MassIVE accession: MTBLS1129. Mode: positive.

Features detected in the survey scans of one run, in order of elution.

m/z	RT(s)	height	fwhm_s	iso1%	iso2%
496.966	243	1.2e4	2	-	-
601.143	243	1.2e4	2	-	-
733.699	243	1.1e4	2	-	-
751.704	244	5.4e4	1	-	-
749.723	244	5.2e4	2	-	-
600.568	244	5.2e4	1	-	-
992.613	244	5.1e4	2	173	-
750.960	244	4.8e4	2	-	-
600.367	244	4.5e4	3	-	-
994.273	244	3.9e4	2	162	-
600.770	244	3.4e4	2	-	-
751.450	244	3.4e4	2	138	-
599.374	244	3.2e4	2	-	-
605.763	244	3.0e4	1	-	-
507.143	244	3.0e4	2	-	-
592.968	244	2.8e4	1	-	-
594.772	244	2.8e4	3	-	-
754.183	244	2.7e4	2	62	-
744.962	244	2.5e4	4	-	-
506.976	244	2.3e4	2	-	-
617.755	244	2.1e4	2	-	-
601.344	244	1.9e4	2	-	-
503.480	244	1.9e4	1	-	-
996.589	244	1.9e4	2	-	-
752.936	244	1.8e4	1	-	-
753.926	244	1.8e4	1	-	-
745.214	244	1.8e4	1	-	-
608.946	244	1.8e4	2	-	-
752.685	244	1.8e4	2	-	-
997.569	244	1.7e4	1	153	-
507.975	244	1.7e4	2	-	-
606.347	244	1.6e4	2	-	-
605.546	244	1.6e4	1	-	-
614.177	244	5.4e4	2	-	-
609.373	244	5.4e4	2	-	-
761.969	244	4.7e4	1	-	-
608.582	244	4.6e4	2	-	-
609.575	244	4.2e4	1	-	-
762.459	244	3.5e4	2	118	-
608.180	244	3.5e4	1	-	-
609.166	244	3.3e4	2	-	-
514.649	244	3.2e4	2	-	-
613.380	244	3.2e4	2	-	-
598.164	244	2.9e4	1	-	-
513.491	244	2.9e4	2	-	-
603.578	244	2.7e4	3	-	-
506.315	244	2.3e4	2	-	-
754.438	244	2.3e4	2	-	-
606.146	244	2.2e4	2	-	-
614.951	244	2.0e4	2	-	-
616.555	244	2.0e4	1	-	-
598.366	244	2.0e4	1	-	-
589.357	244	1.9e4	1	-	-
614.350	244	1.7e4	1	-	-
756.221	244	1.7e4	2	-	-
763.691	244	1.6e4	2	120	-
514.144	244	1.6e4	2	-	-
606.745	244	1.5e4	1	-	-
512.997	244	1.2e4	1	-	-
609.944	244	1.2e4	2	-	-
762.702	244	5.6e4	2	-	-
617.186	244	5.6e4	2	-	-
521.648	244	4.7e4	2	-	-
513.653	244	4.0e4	2	-	-
522.648	244	3.8e4	2	-	-
601.571	244	3.4e4	2	-	-
622.185	244	3.3e4	2	-	-
510.648	244	2.8e4	2	-	-
626.562	244	2.7e4	2	-	-
511.644	244	2.5e4	2	-	-
765.192	244	2.5e4	2	82	-
763.943	244	2.0e4	2	-	-
616.174	244	2.0e4	3	-	-
764.943	244	2.0e4	1	143	-
623.159	244	1.8e4	1	-	-
615.151	244	1.7e4	1	-	-
618.954	244	1.7e4	2	-	-
615.553	244	1.7e4	2	-	-
514.818	244	1.4e4	1	-	-
617.388	245	5.5e4	2	-	-
772.979	245	5.4e4	2	-	-
618.382	245	5.4e4	1	59	-
521.822	245	5.0e4	2	-	-
520.824	245	4.5e4	2	112	-
623.359	245	4.2e4	2	53	43
518.154	245	4.1e4	3	-	-
773.467	245	4.1e4	1	106	-
517.986	245	3.0e4	2	-	-
776.451	245	3.0e4	2	-	-
766.970	245	2.6e4	3	-	-
518.983	245	2.5e4	2	-	-
624.981	245	2.3e4	3	-	-
625.558	245	2.3e4	1	-	-
520.006	245	2.1e4	2	-	-
774.949	245	2.0e4	2	-	-
521.325	245	1.8e4	2	-	-
775.943	245	1.8e4	1	-	-
767.224	245	1.8e4	1	-	-
517.502	245	1.7e4	2	-	-
505.976	245	1.3e4	2	-	-
629.997	245	5.2e4	1	-	-
527.509	245	5.2e4	2	-	-
783.985	245	5.0e4	1	-	-
525.491	245	4.7e4	2	51	-
627.186	245	4.7e4	1	-	-
784.474	245	4.0e4	2	104	-
632.363	245	4.0e4	2	-	-
630.992	245	3.9e4	2	-	-
615.778	245	3.7e4	2	-	-
524.667	245	3.4e4	2	56	-
529.817	245	3.3e4	2	98	-
634.366	245	3.2e4	2	-	-
632.161	245	3.1e4	2	-	-
787.206	245	3.0e4	2	75	-
787.461	245	2.9e4	2	-	-
520.653	245	2.8e4	2	-	-
776.199	245	2.6e4	2	-	-
632.764	245	2.3e4	1	-	-
524.506	245	2.3e4	1	85	-
634.165	245	2.2e4	1	-	-
615.974	245	1.9e4	1	-	-
636.365	245	1.9e4	2	-	-
795.728	245	5.5e4	2	-	-
793.750	245	5.3e4	2	-	-
640.592	245	4.9e4	2	-	-
784.719	245	4.9e4	2	-	-
532.011	245	4.7e4	2	-	-
529.987	245	4.6e4	2	-	-
534.671	245	3.7e4	2	157	-
536.830	245	3.7e4	2	149	-
619.179	245	3.6e4	2	-	-
533.488	245	3.3e4	1	-	-
634.596	245	3.3e4	2	-	-
533.829	245	3.2e4	1	-	-
641.368	245	3.2e4	2	-	-
632.563	245	2.8e4	2	-	-
798.465	245	2.7e4	1	-	-
635.366	245	2.7e4	2	-	-
642.971	245	2.5e4	2	-	-
644.170	245	2.4e4	2	-	-
636.563	245	2.0e4	2	-	-
796.960	245	1.9e4	2	-	-
526.654	245	1.8e4	2	-	-
637.363	245	1.6e4	2	-	-
542.018	246	5.4e4	2	90	-
543.343	246	5.3e4	2	-	-
532.828	246	5.2e4	2	-	-
641.186	246	5.1e4	2	-	-
542.362	246	5.0e4	2	-	-
539.512	246	4.8e4	2	-	-
533.657	246	4.4e4	2	-	-
644.794	246	4.4e4	1	63	-
540.335	246	4.4e4	2	-	-
525.323	246	4.1e4	2	95	-
795.973	246	3.9e4	2	-	-
638.803	246	3.8e4	2	-	-
640.969	246	3.6e4	2	-	-
624.585	246	3.6e4	1	-	-
538.158	246	3.1e4	2	-	-
788.983	246	2.9e4	2	-	-
648.600	246	2.9e4	1	-	-
651.973	246	2.8e4	1	-	-
537.656	246	2.7e4	2	-	-
643.168	246	2.7e4	2	-	-
633.784	246	2.6e4	2	-	-
798.211	246	2.6e4	2	77	-
652.976	246	2.5e4	2	-	-
797.212	246	2.2e4	1	-	-
641.571	246	2.2e4	1	-	-
544.308	246	2.1e4	2	-	-
652.609	246	5.6e4	2	-	-
541.000	246	5.1e4	2	-	-
532.666	246	5.0e4	2	93	-
544.492	246	4.9e4	2	79	-
806.736	246	4.8e4	2	-	-
649.990	246	4.5e4	1	-	-
551.666	246	4.0e4	2	-	-
653.601	246	3.9e4	2	66	-
806.481	246	3.3e4	2	121	-
546.517	246	3.2e4	2	103	-
817.491	246	3.0e4	2	-	-
660.780	246	2.9e4	1	-	-
633.589	246	2.5e4	2	-	-
660.580	246	2.4e4	1	-	-
547.814	246	2.4e4	2	-	-
539.657	246	2.3e4	3	-	-
645.370	246	2.3e4	2	-	-
545.311	246	2.2e4	1	-	-
545.155	246	2.0e4	1	-	-
548.163	246	4.9e4	2	75	-
658.202	246	4.6e4	2	-	-
817.738	246	4.5e4	2	-	-
558.841	246	4.3e4	2	162	-
555.174	246	4.1e4	2	71	-
658.580	246	3.9e4	2	-	-
548.333	246	3.8e4	2	78	-
551.832	246	3.5e4	2	-	-
657.407	246	3.5e4	2	-	-
547.159	246	3.0e4	3	-	-
820.480	246	2.9e4	2	-	-
